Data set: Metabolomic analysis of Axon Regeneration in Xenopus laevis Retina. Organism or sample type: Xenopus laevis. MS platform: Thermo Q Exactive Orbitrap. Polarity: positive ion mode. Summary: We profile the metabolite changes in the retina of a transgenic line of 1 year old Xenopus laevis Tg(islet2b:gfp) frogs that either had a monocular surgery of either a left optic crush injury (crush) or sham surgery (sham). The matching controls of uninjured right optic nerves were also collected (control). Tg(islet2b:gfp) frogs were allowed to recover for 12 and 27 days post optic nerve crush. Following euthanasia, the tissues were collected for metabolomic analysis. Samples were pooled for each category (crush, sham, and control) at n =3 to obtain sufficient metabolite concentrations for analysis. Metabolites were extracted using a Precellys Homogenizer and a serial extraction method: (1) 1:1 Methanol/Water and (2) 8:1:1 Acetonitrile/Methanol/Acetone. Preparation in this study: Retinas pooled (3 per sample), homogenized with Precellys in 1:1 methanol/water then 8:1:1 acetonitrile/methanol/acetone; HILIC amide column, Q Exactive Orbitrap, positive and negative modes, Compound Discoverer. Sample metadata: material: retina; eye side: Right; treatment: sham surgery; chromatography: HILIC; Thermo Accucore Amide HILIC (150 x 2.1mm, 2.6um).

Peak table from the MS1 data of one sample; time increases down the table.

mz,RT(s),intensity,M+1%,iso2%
786.4735,150,3.1e5,44,14
462.2964,150,3.0e5,-,-
144.1379,150,2.9e5,-,-
405.0517,150,2.9e5,-,-
625.3898,150,2.8e5,-,-
347.1295,150,2.8e5,-,-
560.4134,150,2.8e5,-,-
615.3248,150,2.7e5,-,-
541.2599,150,2.7e5,-,-
350.1657,150,2.7e5,-,-
280.1900,150,2.6e5,-,-
434.2653,150,2.6e5,-,-
205.1904,150,2.5e5,-,-
200.2366,150,2.5e5,-,-
550.3488,150,2.5e5,-,-
588.2763,150,2.5e5,-,-
368.3512,150,2.5e5,-,-
589.2695,150,2.5e5,-,-
210.1329,150,2.5e5,-,-
479.0939,150,2.4e5,-,-
322.1339,150,2.4e5,-,-
796.5389,150,2.4e5,41,-
703.3767,150,2.4e5,-,-
252.1434,150,2.4e5,-,-
400.3045,150,2.3e5,-,-
460.3099,150,2.3e5,-,-
334.2859,150,2.3e5,-,-
183.1618,150,2.3e5,-,-
354.2837,150,2.3e5,-,-
303.1406,150,2.2e5,-,-
403.1922,150,2.2e5,-,-
206.1018,150,2.1e5,-,-
389.2494,150,2.1e5,-,-
97.0399,150,2.1e5,-,-
525.2864,150,2.1e5,-,-
326.2525,150,2.0e5,-,-
90.0916,150,2.0e5,-,-
85.0764,150,2.0e5,-,-
342.1004,150,2.0e5,-,-
378.1968,150,1.9e5,-,-
669.4157,150,1.9e5,-,-
283.1740,150,1.9e5,-,-
511.0841,150,1.9e5,-,-
316.3200,150,1.9e5,-,-
545.2442,150,1.9e5,-,-
529.2700,150,1.9e5,-,-
361.1452,150,1.8e5,-,-
659.3509,150,1.8e5,-,-
340.3924,150,1.8e5,-,-
278.2319,150,1.8e5,-,-
608.3828,150,1.8e5,-,-
604.4399,150,1.8e5,-,-
594.3745,150,1.7e5,-,-
230.2472,150,1.7e5,-,-
391.1921,150,1.7e5,-,-
536.3636,150,1.7e5,-,-
75.0939,150,1.6e5,-,-
773.4419,150,1.6e5,-,-
830.4999,150,1.6e5,-,-
342.2108,150,1.6e5,-,-
376.3562,150,1.6e5,-,-
474.2898,150,1.5e5,-,-
504.3356,150,1.5e5,-,-
106.0863,151,1.6e5,-,-
79.9901,161,1.6e6,-,-
100.1123,161,1.5e6,7,-
344.2267,161,1.5e6,18,-
167.1538,161,1.5e6,10,-
388.2527,161,1.4e6,19,-
233.2005,161,1.4e6,16,-
282.3146,161,1.4e6,23,5
125.1071,161,1.3e6,-,-
300.2007,161,1.3e6,-,-
87.1001,161,1.1e6,-,-
263.0880,161,1.0e6,17,-
69.0453,161,1.0e6,-,-
576.4087,161,1.0e6,34,5
532.3827,161,1.0e6,-,-
353.1441,161,9.6e5,26,-
432.2788,161,9.6e5,23,-
139.1226,161,9.6e5,10,-
305.1560,161,9.0e5,12,-
273.1662,161,8.7e5,12,-
346.3092,161,8.7e5,23,-
217.1040,161,8.3e5,-,-
620.4348,161,8.1e5,33,-
95.0606,161,7.9e5,-,-
228.2679,161,7.8e5,16,-
240.1797,161,7.8e5,-,-
81.0451,161,7.6e5,-,-
328.2318,161,7.5e5,15,-
337.1451,161,7.5e5,25,-
141.1382,161,7.1e5,-,-
118.1226,161,7.0e5,-,-
488.3565,161,6.7e5,34,-
261.1300,161,6.6e5,-,-
203.1748,161,6.6e5,-,-
111.0917,161,6.4e5,-,-
566.3436,161,6.3e5,-,-
326.3770,161,6.2e5,20,-
